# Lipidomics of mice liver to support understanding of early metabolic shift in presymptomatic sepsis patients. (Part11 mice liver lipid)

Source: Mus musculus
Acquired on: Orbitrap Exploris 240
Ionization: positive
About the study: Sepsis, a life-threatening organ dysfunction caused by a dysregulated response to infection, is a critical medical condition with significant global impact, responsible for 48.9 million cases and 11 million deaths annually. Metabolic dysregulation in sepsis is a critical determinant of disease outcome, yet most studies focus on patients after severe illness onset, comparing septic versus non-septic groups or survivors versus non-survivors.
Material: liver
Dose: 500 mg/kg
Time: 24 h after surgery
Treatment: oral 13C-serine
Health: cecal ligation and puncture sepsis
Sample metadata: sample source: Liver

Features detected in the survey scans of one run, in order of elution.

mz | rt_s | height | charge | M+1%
600.468 | 483 | 1.2e5 | - | -
804.488 | 484 | 6.3e5 | 1 | 48
778.538 | 484 | 5.3e5 | 1 | 56
810.504 | 484 | 5.8e5 | 1 | 43
906.606 | 484 | 5.1e5 | 1 | 58
850.489 | 484 | 4.5e5 | 1 | 47
744.553 | 484 | 2.8e5 | - | -
873.477 | 484 | 2.2e5 | - | -
893.543 | 484 | 1.8e5 | - | -
995.603 | 484 | 1.7e5 | - | -
889.579 | 484 | 1.7e5 | - | -
499.314 | 484 | 1.2e5 | - | -
468.389 | 485 | 2.1e5 | - | -
797.532 | 485 | 1.9e5 | 1 | 51
830.611 | 485 | 1.2e5 | - | -
387.215 | 486 | 1.7e5 | - | -
452.395 | 486 | 1.6e5 | - | -
937.570 | 486 | 1.5e5 | - | -
758.222 | 486 | 1.4e5 | - | -
426.343 | 486 | 1.4e5 | - | -
226.159 | 486 | 1.3e5 | - | -
371.240 | 486 | 7.1e5 | 1 | 18
770.553 | 486 | 2.2e5 | - | -
837.563 | 486 | 2.0e5 | - | -
394.316 | 486 | 1.5e5 | - | -
818.567 | 486 | 1.4e5 | - | -
553.407 | 486 | 1.3e5 | - | -
830.567 | 487 | 1.2e6 | 1 | 65
791.573 | 487 | 5.1e5 | - | -
873.161 | 487 | 3.6e5 | - | -
817.192 | 487 | 3.1e5 | - | -
609.379 | 487 | 1.3e5 | - | -
909.294 | 488 | 1.3e6 | 1 | 73
894.277 | 488 | 6.4e5 | 1 | 75
846.542 | 488 | 2.9e5 | - | -
603.534 | 488 | 2.6e5 | - | -
848.553 | 488 | 2.2e5 | - | -
774.590 | 488 | 1.9e5 | - | -
484.384 | 488 | 1.9e5 | - | -
1482.053 | 488 | 1.8e5 | 1 | 120
540.447 | 488 | 1.7e5 | - | -
860.184 | 488 | 1.6e5 | - | -
996.607 | 488 | 1.5e5 | - | -
513.323 | 488 | 1.2e5 | - | -
818.194 | 488 | 2.8e5 | 1 | 80
864.526 | 488 | 1.7e5 | - | -
908.293 | 489 | 1.2e6 | - | -
857.185 | 489 | 4.3e5 | 1 | 74
389.397 | 489 | 3.1e5 | - | -
837.612 | 489 | 1.5e5 | - | -
649.476 | 490 | 3.1e5 | - | -
875.159 | 490 | 2.9e5 | 1 | 56
874.161 | 490 | 2.7e5 | - | -
801.478 | 490 | 2.1e5 | - | -
884.428 | 490 | 1.6e5 | - | -
823.600 | 490 | 1.5e5 | - | -
843.581 | 490 | 1.5e5 | - | -
847.545 | 490 | 1.5e5 | - | -
644.494 | 490 | 1.4e5 | - | -
832.581 | 490 | 8.2e5 | 1 | 52
822.540 | 490 | 6.9e5 | 1 | 51
730.540 | 490 | 4.6e5 | 1 | 54
1432.037 | 490 | 2.5e5 | 1 | 80
826.597 | 490 | 1.4e5 | - | -
735.497 | 491 | 4.3e5 | 1 | 66
751.470 | 491 | 4.0e5 | 1 | 59
760.489 | 491 | 3.8e5 | 1 | 43
789.610 | 491 | 3.4e5 | 1 | 42
840.587 | 491 | 2.0e5 | - | -
413.801 | 491 | 1.8e5 | 2 | 63
521.328 | 491 | 1.7e5 | - | -
656.561 | 491 | 1.7e5 | 1 | 54
940.546 | 491 | 1.6e5 | 1 | 68
575.504 | 491 | 1.6e5 | - | -
600.498 | 491 | 1.4e5 | - | -
890.445 | 491 | 1.4e5 | - | -
968.542 | 491 | 1.3e5 | - | -
543.842 | 491 | 1.2e5 | - | -
792.549 | 492 | 5.5e5 | 1 | 61
800.474 | 492 | 4.1e5 | - | -
754.474 | 492 | 3.6e5 | 1 | 50
720.538 | 492 | 2.6e5 | - | -
788.557 | 492 | 2.3e5 | 1 | 53
650.479 | 492 | 1.8e5 | - | -
874.555 | 492 | 1.6e5 | - | -
952.415 | 492 | 1.2e5 | - | -
768.583 | 493 | 5.2e5 | 1 | 20
791.538 | 493 | 3.3e5 | - | -
868.538 | 493 | 2.2e5 | 1 | 59
822.457 | 493 | 3.9e5 | 1 | 42
776.233 | 493 | 3.9e5 | 1 | 75
411.770 | 493 | 1.2e5 | 2 | 65
804.263 | 495 | 2.2e5 | 1 | 57
864.642 | 495 | 1.4e5 | - | -
741.194 | 495 | 1.3e5 | - | -
818.277 | 495 | 1.2e5 | - | -
770.509 | 496 | 2.5e5 | - | -
524.504 | 497 | 7.8e5 | - | -
598.596 | 497 | 1.2e5 | - | -
546.486 | 498 | 4.7e5 | 1 | 34
